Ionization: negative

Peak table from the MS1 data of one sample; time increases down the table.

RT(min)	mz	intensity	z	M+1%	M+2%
18.14	145.015	2.1e5	-	-	-
18.14	121.030	1.7e5	-	-	-
18.14	356.886	4.6e4	-	-	-
18.14	117.929	4.1e4	-	-	-
18.14	568.816	3.9e4	-	-	-
18.14	515.832	3.9e4	-	-	-
18.16	166.958	4.6e5	-	-	-
18.16	75.009	2.2e5	-	-	-
18.16	120.973	6.4e4	-	-	-
18.21	101.025	4.7e5	-	-	-
18.21	129.031	1.8e5	-	-	-
18.21	87.020	3.9e4	-	-	-
18.21	788.743	3.7e4	-	-	-
18.24	789.743	7.7e4	-	-	-
18.24	878.716	4.1e4	-	-	-
18.24	125.900	3.7e4	-	-	-
18.26	82.975	2.5e5	-	-	-
18.26	200.958	7.2e4	-	-	-
18.26	825.399	5.0e4	-	-	-
18.29	122.972	1.0e5	-	-	-
18.29	86.025	8.4e4	-	-	-
18.29	123.902	7.4e4	-	-	-
18.29	760.758	5.6e4	-	-	-
18.29	134.047	5.4e4	-	-	-
18.29	409.868	3.9e4	-	-	-
18.31	124.972	2.0e5	-	-	-
18.31	122.963	1.4e5	-	-	-
18.31	131.035	1.4e5	-	-	-
18.31	80.965	1.2e5	-	-	-
18.31	228.947	7.9e4	-	-	-
18.31	74.962	6.6e4	-	-	-
18.31	116.036	6.0e4	-	-	-
18.31	852.723	5.6e4	-	-	-
18.31	336.891	4.8e4	-	-	-
18.31	111.056	4.5e4	-	-	-
18.31	951.696	4.4e4	-	-	-
18.31	483.875	4.3e4	-	-	-
18.31	228.911	3.7e4	-	-	-
18.34	79.865	1.3e5	-	-	-
18.34	803.074	9.6e4	-	-	-
18.34	719.433	9.4e4	-	-	-
18.34	120.972	7.1e4	-	-	-
18.34	334.738	5.8e4	-	-	-
18.36	162.951	1.1e5	-	-	-
18.36	229.027	1.1e5	-	-	-
18.36	82.087	7.3e4	-	-	-
18.36	76.200	5.8e4	-	-	-
18.36	394.853	4.9e4	-	-	-
18.36	478.858	4.6e4	-	-	-
18.36	460.824	4.2e4	-	-	-
18.36	228.834	4.1e4	-	-	-
18.36	350.872	4.1e4	-	-	-
18.36	438.866	4.0e4	-	-	-
18.38	395.896	6.9e4	-	-	-
18.38	440.615	5.1e4	-	-	-
18.39	162.953	4.5e5	-	-	-
18.39	103.413	1.1e5	-	-	-
18.39	481.858	7.4e4	-	-	-
18.39	294.877	6.1e4	-	-	-
18.39	417.863	5.9e4	-	-	-
18.39	230.948	4.4e4	-	-	-
18.39	268.808	3.9e4	-	-	-
18.41	228.941	9.7e4	-	-	-
18.41	190.956	4.4e5	-	-	-
18.41	188.931	2.9e5	-	-	-
18.41	352.863	2.4e5	-	-	-
18.41	378.887	2.1e5	-	-	-
18.41	162.970	1.6e5	-	-	-
18.41	860.721	1.4e5	-	-	-
18.41	295.041	9.2e4	-	-	-
18.41	85.752	8.5e4	-	-	-
18.41	100.959	7.8e4	-	-	-
18.41	354.860	7.6e4	-	-	-
18.41	564.794	5.7e4	-	-	-
18.41	367.695	5.7e4	-	-	-
18.41	72.535	5.7e4	-	-	-
18.43	228.944	3.2e5	-	-	-
18.44	180.927	3.3e5	-	-	-
18.44	754.424	3.1e5	-	-	-
18.44	286.891	3.0e5	-	-	-
18.44	931.195	2.5e5	-	-	-
18.44	76.200	1.7e5	-	-	-
18.44	355.902	1.6e5	-	-	-
18.44	367.859	1.1e5	-	-	-
18.44	138.999	1.1e5	-	-	-
18.44	626.131	8.8e4	-	-	-
18.44	498.820	8.3e4	-	-	-
18.44	84.991	7.5e4	-	-	-
18.44	375.900	7.1e4	-	-	-
18.46	162.954	4.5e5	-	-	-
18.46	123.971	3.7e5	-	-	-
18.46	898.212	3.6e5	-	-	-
18.46	944.029	3.4e5	-	-	-
18.46	465.857	2.9e5	-	-	-
18.46	162.905	2.8e5	-	-	-
18.46	100.987	2.6e5	-	-	-
18.46	227.948	2.6e5	-	-	-
18.46	228.840	2.4e5	-	-	-
18.46	73.978	2.2e5	-	-	-
18.46	101.989	1.9e5	-	-	-
